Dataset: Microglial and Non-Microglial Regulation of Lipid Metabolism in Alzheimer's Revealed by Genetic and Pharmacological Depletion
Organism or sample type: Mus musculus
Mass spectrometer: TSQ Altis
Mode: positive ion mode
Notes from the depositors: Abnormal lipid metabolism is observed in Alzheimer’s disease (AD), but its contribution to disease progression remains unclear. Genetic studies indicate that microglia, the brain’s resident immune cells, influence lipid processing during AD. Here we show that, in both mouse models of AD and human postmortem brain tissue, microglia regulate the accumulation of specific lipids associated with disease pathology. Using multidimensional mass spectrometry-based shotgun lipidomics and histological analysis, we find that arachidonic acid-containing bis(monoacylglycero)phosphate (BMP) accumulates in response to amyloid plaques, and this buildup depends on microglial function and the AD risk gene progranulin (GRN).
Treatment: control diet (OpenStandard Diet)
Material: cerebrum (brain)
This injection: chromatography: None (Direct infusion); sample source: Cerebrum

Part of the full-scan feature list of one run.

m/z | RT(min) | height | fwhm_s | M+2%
650.6 | 5.34 | 2.2e5 | 18 | -
974.5 | 5.34 | 2.2e5 | 287 | -
854.0 | 5.36 | 3.6e5 | 9 | -
663.2 | 5.36 | 3.4e5 | 9 | -
635.2 | 5.36 | 3.1e5 | 24 | -
967.8 | 5.36 | 2.6e5 | 23 | -
721.2 | 5.36 | 2.3e5 | 16 | -
978.9 | 5.36 | 2.2e5 | 6 | -
637.1 | 5.37 | 6.0e5 | 7 | -
856.2 | 5.37 | 2.9e5 | 14 | -
642.4 | 5.37 | 2.4e5 | 14 | -
894.4 | 5.37 | 2.3e5 | 9 | -
616.0 | 5.37 | 2.2e5 | 6 | -
668.4 | 5.37 | 2.2e5 | 34 | -
902.8 | 5.38 | 2.6e5 | 21 | -
654.9 | 5.38 | 2.3e5 | 6 | -
661.8 | 5.38 | 2.3e5 | 13 | -
727.6 | 5.40 | 8.0e5 | 3 | -
717.8 | 5.40 | 3.9e5 | 9 | -
933.1 | 5.40 | 3.5e5 | 10 | -
887.2 | 5.40 | 2.2e5 | 6 | -
855.6 | 5.41 | 1.0e6 | 3 | -
600.9 | 5.41 | 4.2e5 | 8 | -
710.4 | 5.41 | 3.9e5 | 8 | -
992.2 | 5.41 | 2.8e5 | 6 | -
994.2 | 5.41 | 2.5e5 | 14 | -
748.8 | 5.42 | 4.9e5 | 12 | -
963.8 | 5.42 | 3.6e5 | 3 | -
912.0 | 5.42 | 3.1e5 | 294 | -
627.0 | 5.42 | 3.0e5 | 15 | -
942.1 | 5.42 | 2.7e5 | 9 | -
972.5 | 5.42 | 2.5e5 | 4 | -
879.6 | 5.44 | 5.0e5 | 9 | -
826.0 | 5.44 | 3.8e5 | 6 | -
885.4 | 5.44 | 3.1e5 | 15 | -
652.9 | 5.44 | 2.9e5 | 8 | -
902.4 | 5.44 | 2.4e5 | 21 | -
890.2 | 5.44 | 2.4e5 | 6 | -
643.5 | 5.45 | 7.7e5 | 14 | -
864.7 | 5.45 | 3.4e5 | 37 | -
642.7 | 5.45 | 3.2e5 | 8 | -
626.5 | 5.45 | 2.4e5 | 7 | -
677.0 | 5.45 | 2.4e5 | 6 | -
950.8 | 5.45 | 2.3e5 | 35 | -
941.3 | 5.45 | 2.3e5 | 17 | -
647.4 | 5.46 | 3.9e5 | 17 | -
686.6 | 5.46 | 2.9e5 | 20 | -
961.7 | 5.46 | 2.3e5 | 14 | -
674.2 | 5.48 | 5.4e5 | 17 | -
937.4 | 5.48 | 2.5e5 | 42 | -
655.9 | 5.48 | 2.5e5 | 19 | -
706.7 | 5.48 | 2.4e5 | 9 | -
893.2 | 5.48 | 2.2e5 | 20 | -
906.2 | 5.48 | 2.2e5 | 16 | -
619.7 | 5.49 | 2.7e5 | 11 | -
888.2 | 5.49 | 2.2e5 | 6 | -
855.9 | 5.50 | 3.4e5 | 5 | -
901.9 | 5.50 | 2.8e5 | 17 | -
861.6 | 5.50 | 2.6e5 | 15 | -
636.5 | 5.52 | 3.4e5 | 26 | -
930.7 | 5.52 | 2.4e5 | 30 | -
844.2 | 5.52 | 2.3e5 | 13 | -
924.8 | 5.52 | 2.3e5 | 20 | -
908.5 | 5.52 | 2.2e5 | 8 | -
691.5 | 5.53 | 4.5e5 | 50 | -
944.4 | 5.53 | 4.3e5 | 4 | -
711.1 | 5.53 | 3.3e5 | 6 | -
671.2 | 5.53 | 3.3e5 | 7 | -
943.8 | 5.53 | 3.2e5 | 39 | -
927.9 | 5.53 | 2.5e5 | 10 | -
855.1 | 5.53 | 2.4e5 | 10 | -
972.0 | 5.54 | 5.9e5 | 5 | -
899.4 | 5.54 | 4.4e5 | 10 | -
973.3 | 5.54 | 3.9e5 | 10 | -
611.0 | 5.54 | 2.5e5 | 6 | -
983.3 | 5.54 | 2.4e5 | 25 | -
920.0 | 5.54 | 2.3e5 | 11 | -
947.1 | 5.54 | 2.3e5 | 14 | -
709.7 | 5.56 | 3.5e5 | 7 | -
828.1 | 5.56 | 3.5e5 | 10 | -
826.3 | 5.56 | 2.7e5 | 10 | -
704.2 | 5.56 | 2.6e5 | 5 | -
938.6 | 5.56 | 2.5e5 | 45 | -
873.4 | 5.56 | 2.4e5 | 5 | -
982.4 | 5.56 | 2.3e5 | 14 | -
878.5 | 5.56 | 2.3e5 | 30 | -
917.5 | 5.56 | 2.3e5 | 15 | -
645.5 | 5.57 | 1.1e6 | 6 | -
644.5 | 5.57 | 8.9e5 | 6 | -
674.6 | 5.57 | 5.8e5 | 12 | -
718.0 | 5.57 | 3.7e5 | 6 | -
715.9 | 5.57 | 3.7e5 | 6 | -
604.9 | 5.57 | 3.5e5 | 8 | -
727.2 | 5.57 | 2.7e5 | 10 | -
881.6 | 5.57 | 2.6e5 | 69 | -
909.3 | 5.57 | 2.4e5 | 39 | -
641.3 | 5.58 | 3.4e5 | 38 | -
935.9 | 5.58 | 3.3e5 | 31 | -
934.6 | 5.58 | 3.3e5 | 31 | -
877.8 | 5.60 | 3.2e5 | 10 | -
883.5 | 5.60 | 2.8e5 | 13 | -
926.9 | 5.60 | 2.3e5 | 18 | -
748.5 | 5.61 | 5.2e5 | 12 | -
673.0 | 5.61 | 5.0e5 | 18 | -
778.3 | 5.61 | 4.3e5 | 7 | -
873.9 | 5.61 | 2.7e5 | 5 | -
889.0 | 5.61 | 2.4e5 | 20 | -
949.5 | 5.61 | 2.4e5 | 11 | -
918.2 | 5.61 | 2.2e5 | 9 | -
702.2 | 5.61 | 2.2e5 | 8 | -
746.6 | 5.62 | 1.1e6 | 16 | -
745.2 | 5.62 | 3.4e5 | 6 | -
856.3 | 5.62 | 2.6e5 | 6 | -
963.5 | 5.62 | 2.5e5 | 22 | -
963.0 | 5.62 | 2.5e5 | 6 | -
930.3 | 5.62 | 2.4e5 | 18 | -
638.4 | 5.62 | 2.4e5 | 22 | -
995.7 | 5.62 | 2.3e5 | 52 | -
984.7 | 5.62 | 2.2e5 | 43 | -
932.0 | 5.62 | 2.2e5 | 11 | -
927.6 | 5.64 | 4.2e5 | 14 | -
678.8 | 5.64 | 4.1e5 | 9 | -
658.4 | 5.64 | 3.0e5 | 8 | -
896.4 | 5.64 | 2.8e5 | 23 | -
911.0 | 5.64 | 2.5e5 | 24 | -
929.4 | 5.64 | 2.2e5 | 8 | -
955.4 | 5.65 | 4.3e5 | 4 | -
904.0 | 5.66 | 2.9e5 | 21 | -
891.7 | 5.68 | 3.2e5 | 13 | -
851.5 | 5.68 | 2.8e5 | 9 | -
968.5 | 5.68 | 2.5e5 | 6 | -
873.6 | 5.68 | 2.3e5 | 5 | -
707.2 | 5.69 | 3.1e5 | 25 | -
675.9 | 5.69 | 2.7e5 | 14 | -
879.3 | 5.69 | 2.5e5 | 8 | -
965.2 | 5.69 | 2.2e5 | 7 | -
997.9 | 5.70 | 2.4e5 | 18 | -
894.7 | 5.72 | 3.8e5 | 10 | -
710.2 | 5.72 | 2.8e5 | 7 | -
978.5 | 5.72 | 2.5e5 | 41 | -
825.1 | 5.72 | 2.3e5 | 16 | -
654.8 | 5.72 | 2.3e5 | 17 | -
635.5 | 5.73 | 5.1e5 | 7 | -
950.9 | 5.73 | 2.8e5 | 42 | -
995.5 | 5.73 | 2.5e5 | 5 | -
983.6 | 5.74 | 2.4e5 | 10 | -
691.0 | 5.74 | 2.2e5 | 11 | -
609.6 | 5.76 | 5.4e5 | 6 | -
747.9 | 5.76 | 4.4e5 | 6 | -
608.7 | 5.76 | 3.7e5 | 8 | -
608.2 | 5.76 | 3.6e5 | 6 | -
703.7 | 5.76 | 3.3e5 | 9 | -
625.2 | 5.76 | 3.1e5 | 11 | -
976.3 | 5.76 | 2.4e5 | 7 | -
847.7 | 5.77 | 4.6e5 | 10 | -
600.6 | 5.77 | 4.2e5 | 7 | -
922.3 | 5.77 | 3.6e5 | 4 | -
895.3 | 5.77 | 3.4e5 | 5 | -
997.4 | 5.77 | 2.6e5 | 24 | -
865.2 | 5.77 | 2.6e5 | 6 | -
677.9 | 5.77 | 2.2e5 | 20 | -
671.5 | 5.78 | 5.9e5 | 15 | -
967.0 | 5.78 | 2.5e5 | 30 | -
966.1 | 5.78 | 2.4e5 | 12 | -
928.0 | 5.78 | 2.2e5 | 14 | -
985.4 | 5.78 | 2.2e5 | 23 | -
994.0 | 5.78 | 2.1e5 | 32 | -
877.6 | 5.80 | 2.8e5 | 45 | -
711.9 | 5.80 | 2.7e5 | 14 | -
640.7 | 5.80 | 2.4e5 | 14 | -
860.0 | 5.80 | 2.3e5 | 12 | -
993.5 | 5.80 | 2.2e5 | 20 | -
899.2 | 5.81 | 2.7e5 | 7 | -
905.1 | 5.81 | 2.5e5 | 18 | -
930.7 | 5.82 | 4.2e5 | 14 | -
869.9 | 5.82 | 3.1e5 | 13 | -
989.5 | 5.82 | 2.5e5 | 19 | -
987.2 | 5.82 | 2.2e5 | 12 | -
610.3 | 5.82 | 2.2e5 | 7 | -
939.7 | 5.84 | 5.9e5 | 6 | -
749.8 | 5.84 | 3.5e5 | 9 | -
619.0 | 5.84 | 3.3e5 | 7 | -
846.3 | 5.84 | 3.2e5 | 5 | -
671.1 | 5.84 | 3.0e5 | 9 | -
873.9 | 5.84 | 2.5e5 | 31 | -
704.1 | 5.84 | 2.2e5 | 11 | -
923.7 | 5.84 | 2.2e5 | 29 | -
731.6 | 5.85 | 5.2e5 | 36 | -
903.9 | 5.85 | 2.8e5 | 8 | -
648.1 | 5.85 | 2.7e5 | 7 | -
697.9 | 5.85 | 2.3e5 | 13 | -
955.0 | 5.85 | 2.2e5 | 22 | -
713.6 | 5.86 | 8.3e5 | 3 | -
712.7 | 5.86 | 3.9e5 | 6 | -
636.2 | 5.86 | 2.9e5 | 42 | -
908.6 | 5.86 | 2.9e5 | 7 | -
719.9 | 5.86 | 2.8e5 | 6 | -
864.0 | 5.86 | 2.5e5 | 14 | -
664.4 | 5.86 | 2.4e5 | 54 | -
606.7 | 5.86 | 2.4e5 | 12 | -
666.2 | 5.86 | 2.2e5 | 15 | -
890.6 | 5.88 | 5.9e5 | 4 | -
829.7 | 5.88 | 4.7e5 | 55 | -
672.6 | 5.88 | 3.7e5 | 3 | -
935.2 | 5.88 | 2.4e5 | 14 | -
652.2 | 5.88 | 2.3e5 | 8 | -
654.5 | 5.89 | 5.5e5 | 4 | -
730.5 | 5.89 | 4.6e5 | 28 | -
984.2 | 5.89 | 3.4e5 | 9 | -
872.2 | 5.89 | 2.6e5 | 6 | -
882.9 | 5.89 | 2.4e5 | 10 | -
952.7 | 5.89 | 2.3e5 | 10 | -
972.6 | 5.89 | 2.2e5 | 22 | -
916.8 | 5.91 | 5.0e5 | 24 | -
619.7 | 5.91 | 3.5e5 | 6 | -
920.7 | 5.91 | 3.0e5 | 48 | -
621.1 | 5.91 | 2.8e5 | 8 | -
732.6 | 5.92 | 3.9e5 | 75 | -
880.9 | 5.92 | 3.7e5 | 11 | -
627.4 | 5.93 | 9.6e5 | 10 | -
855.2 | 5.93 | 3.6e5 | 6 | -
889.5 | 5.93 | 2.9e5 | 13 | -
978.8 | 5.93 | 2.5e5 | 6 | -
705.8 | 5.93 | 2.5e5 | 15 | -
901.1 | 5.93 | 2.3e5 | 22 | -
919.7 | 5.95 | 2.6e5 | 63 | -
935.6 | 5.95 | 2.5e5 | 19 | -
880.1 | 5.95 | 2.5e5 | 5 | -
657.3 | 5.96 | 3.8e5 | 18 | -
925.6 | 5.96 | 3.0e5 | 7 | -
884.1 | 5.96 | 2.7e5 | 14 | -
698.7 | 5.96 | 2.4e5 | 6 | -
991.1 | 5.96 | 2.4e5 | 14 | -
964.8 | 5.97 | 3.0e5 | 11 | -
948.5 | 5.97 | 2.4e5 | 27 | -
828.8 | 5.99 | 3.9e5 | 15 | -
869.8 | 5.99 | 3.1e5 | 6 | -
719.1 | 5.99 | 2.8e5 | 11 | -
947.8 | 5.99 | 2.8e5 | 25 | -
688.3 | 5.99 | 2.5e5 | 9 | -
894.8 | 6.00 | 3.9e5 | 9 | -
893.7 | 6.00 | 3.8e5 | 11 | -
885.3 | 6.00 | 3.2e5 | 9 | -
971.6 | 6.00 | 2.8e5 | 45 | -
901.9 | 6.00 | 2.6e5 | 8 | -
955.6 | 6.00 | 2.6e5 | 19 | -
982.8 | 6.00 | 2.5e5 | 29 | -
893.2 | 6.00 | 2.4e5 | 17 | -
933.6 | 6.00 | 2.4e5 | 23 | -
957.8 | 6.00 | 2.4e5 | 51 | -
673.6 | 6.00 | 2.4e5 | 7 | -
923.2 | 6.00 | 2.4e5 | 13 | -
940.3 | 6.00 | 2.3e5 | 7 | -
996.5 | 6.00 | 2.2e5 | 27 | -
911.1 | 6.00 | 2.2e5 | 10 | -
727.2 | 6.00 | 2.2e5 | 12 | -
625.9 | 6.01 | 3.1e5 | 13 | -
639.4 | 6.01 | 3.0e5 | 30 | -
863.7 | 6.01 | 2.8e5 | 35 | -
635.1 | 6.01 | 2.7e5 | 14 | -
931.7 | 6.01 | 2.4e5 | 34 | -
952.4 | 6.01 | 2.4e5 | 9 | -
882.0 | 6.01 | 2.4e5 | 10 | -
616.6 | 6.03 | 5.0e5 | 6 | -
985.8 | 6.03 | 3.9e5 | 10 | -
701.0 | 6.03 | 3.1e5 | 6 | -
665.4 | 6.03 | 2.8e5 | 16 | -
685.1 | 6.03 | 2.6e5 | 28 | -
988.8 | 6.03 | 2.6e5 | 51 | -
946.6 | 6.03 | 2.5e5 | 27 | -
678.5 | 6.03 | 2.3e5 | 9 | -
925.2 | 6.03 | 2.3e5 | 19 | -
878.3 | 6.03 | 2.2e5 | 17 | -
635.5 | 6.04 | 3.0e5 | 25 | -
892.3 | 6.04 | 2.8e5 | 6 | -
894.4 | 6.04 | 2.3e5 | 23 | -
623.4 | 6.05 | 8.2e5 | 17 | -
622.5 | 6.05 | 4.4e5 | 6 | -
905.6 | 6.05 | 4.2e5 | 8 | -
903.7 | 6.05 | 3.0e5 | 44 | -
953.4 | 6.05 | 2.9e5 | 6 | -
888.0 | 6.05 | 2.9e5 | 12 | -
891.9 | 6.05 | 2.8e5 | 26 | -
710.3 | 6.05 | 2.6e5 | 9 | -
853.6 | 6.07 | 7.8e5 | 4 | -
933.0 | 6.07 | 2.3e5 | 24 | -
962.7 | 6.07 | 2.2e5 | 20 | -
660.8 | 6.08 | 3.5e5 | 18 | -
942.1 | 6.08 | 2.9e5 | 8 | -
728.6 | 6.08 | 2.9e5 | 31 | -
644.2 | 6.08 | 2.8e5 | 6 | -
944.4 | 6.08 | 2.6e5 | 6 | -
953.9 | 6.08 | 2.5e5 | 8 | -
675.9 | 6.09 | 3.1e5 | 10 | -
642.4 | 6.09 | 3.1e5 | 23 | -
882.6 | 6.09 | 2.6e5 | 26 | -
704.0 | 6.09 | 2.6e5 | 6 | -
671.8 | 6.09 | 2.5e5 | 8 | -
706.7 | 6.09 | 2.4e5 | 9 | -
964.5 | 6.09 | 2.3e5 | 27 | -
879.3 | 6.09 | 2.2e5 | 17 | -
615.4 | 6.11 | 1.6e6 | 3 | -
897.1 | 6.11 | 3.1e5 | 7 | -
612.6 | 6.11 | 3.0e5 | 22 | -
716.1 | 6.11 | 2.6e5 | 6 | -
639.8 | 6.11 | 2.5e5 | 20 | -
950.2 | 6.11 | 2.2e5 | 10 | -
863.1 | 6.12 | 2.8e5 | 18 | -
868.5 | 6.12 | 2.7e5 | 9 | -
979.3 | 6.12 | 2.5e5 | 16 | -
620.6 | 6.12 | 2.5e5 | 44 | -
982.2 | 6.12 | 2.5e5 | 19 | -
921.6 | 6.12 | 2.4e5 | 17 | -
974.7 | 6.12 | 2.3e5 | 30 | -
675.1 | 6.13 | 4.1e5 | 10 | -
897.8 | 6.13 | 3.8e5 | 27 | -
705.6 | 6.13 | 3.1e5 | 36 | -
663.2 | 6.13 | 2.9e5 | 18 | -
648.9 | 6.13 | 2.9e5 | 27 | -
926.7 | 6.13 | 2.6e5 | 29 | -
905.1 | 6.13 | 2.4e5 | 14 | -
988.6 | 6.13 | 2.3e5 | 16 | -
605.5 | 6.15 | 5.8e5 | 8 | -
749.0 | 6.15 | 4.5e5 | 20 | -
651.1 | 6.15 | 3.5e5 | 6 | -
856.2 | 6.15 | 3.1e5 | 9 | -
967.9 | 6.15 | 3.1e5 | 27 | -
935.6 | 6.15 | 2.9e5 | 34 | -
666.1 | 6.15 | 2.9e5 | 14 | -
869.7 | 6.16 | 3.8e5 | 36 | -
965.8 | 6.16 | 3.7e5 | 15 | -
637.0 | 6.16 | 3.2e5 | 32 | -
642.8 | 6.16 | 2.7e5 | 3 | -
906.0 | 6.16 | 2.7e5 | 29 | -
663.9 | 6.16 | 2.6e5 | 14 | -
919.3 | 6.16 | 2.5e5 | 16 | -
952.0 | 6.16 | 2.3e5 | 6 | -
978.2 | 6.16 | 2.2e5 | 10 | -
962.3 | 6.16 | 2.1e5 | 28 | -
657.6 | 6.17 | 4.8e5 | 51 | -
652.5 | 6.17 | 2.8e5 | 67 | -
910.1 | 6.17 | 2.6e5 | 37 | -
876.9 | 6.17 | 2.6e5 | 34 | -
949.8 | 6.17 | 2.5e5 | 55 | -
938.2 | 6.17 | 2.4e5 | 8 | -
636.5 | 6.17 | 2.4e5 | 14 | -
987.5 | 6.17 | 2.1e5 | 14 | -
911.6 | 6.19 | 4.4e5 | 35 | -
910.6 | 6.19 | 4.1e5 | 14 | -
870.7 | 6.19 | 3.8e5 | 52 | -
707.7 | 6.19 | 3.3e5 | 6 | -
638.5 | 6.19 | 2.7e5 | 26 | -
929.6 | 6.19 | 2.6e5 | 14 | -
886.1 | 6.19 | 2.6e5 | 21 | -
959.7 | 6.19 | 2.5e5 | 50 | -
928.7 | 6.19 | 2.4e5 | 10 | -
698.9 | 6.19 | 2.3e5 | 8 | -
656.0 | 6.19 | 2.2e5 | 21 | -
691.2 | 6.20 | 3.7e5 | 10 | -
883.7 | 6.20 | 3.6e5 | 34 | -
997.9 | 6.20 | 3.0e5 | 22 | -
620.9 | 6.20 | 2.9e5 | 32 | -
639.4 | 6.20 | 2.8e5 | 8 | -
607.4 | 6.20 | 2.8e5 | 46 | -
727.8 | 6.20 | 2.6e5 | 12 | -
996.6 | 6.20 | 2.5e5 | 42 | -
981.3 | 6.20 | 2.2e5 | 30 | -
646.5 | 6.21 | 5.3e5 | 14 | -
747.8 | 6.21 | 4.6e5 | 9 | -
828.8 | 6.21 | 3.5e5 | 5 | -
891.5 | 6.21 | 2.7e5 | 13 | -
936.0 | 6.21 | 2.4e5 | 9 | -
954.4 | 6.23 | 2.2e5 | 5 | -
673.0 | 6.24 | 4.4e5 | 3 | -
615.1 | 6.24 | 3.2e5 | 6 | -
931.5 | 6.24 | 2.5e5 | 38 | -
957.4 | 6.24 | 2.4e5 | 23 | -
968.7 | 6.24 | 2.4e5 | 3 | -
889.2 | 6.24 | 2.2e5 | 8 | -
969.5 | 6.25 | 2.6e5 | 8 | -
618.8 | 6.25 | 2.3e5 | 5 | -
611.4 | 6.27 | 7.3e5 | 5 | -
893.7 | 6.27 | 6.6e5 | 3 | -
845.3 | 6.27 | 2.3e5 | 20 | -
983.6 | 6.27 | 2.2e5 | 15 | -
626.7 | 6.28 | 2.5e5 | 11 | -
908.4 | 6.28 | 2.5e5 | 22 | -
946.8 | 6.28 | 2.5e5 | 51 | -
985.6 | 6.28 | 2.4e5 | 9 | -
684.0 | 6.28 | 2.3e5 | 5 | -
778.3 | 6.29 | 8.8e5 | 5 | -
896.4 | 6.29 | 3.0e5 | 4 | -
994.1 | 6.29 | 2.6e5 | 6 | -
665.1 | 6.29 | 2.4e5 | 18 | -
645.9 | 6.29 | 2.2e5 | 7 | -
980.0 | 6.31 | 4.7e5 | 3 | -
899.4 | 6.31 | 4.0e5 | 10 | -
929.9 | 6.32 | 5.2e5 | 8 | -
641.4 | 6.32 | 4.0e5 | 30 | -
920.3 | 6.32 | 2.6e5 | 40 | -
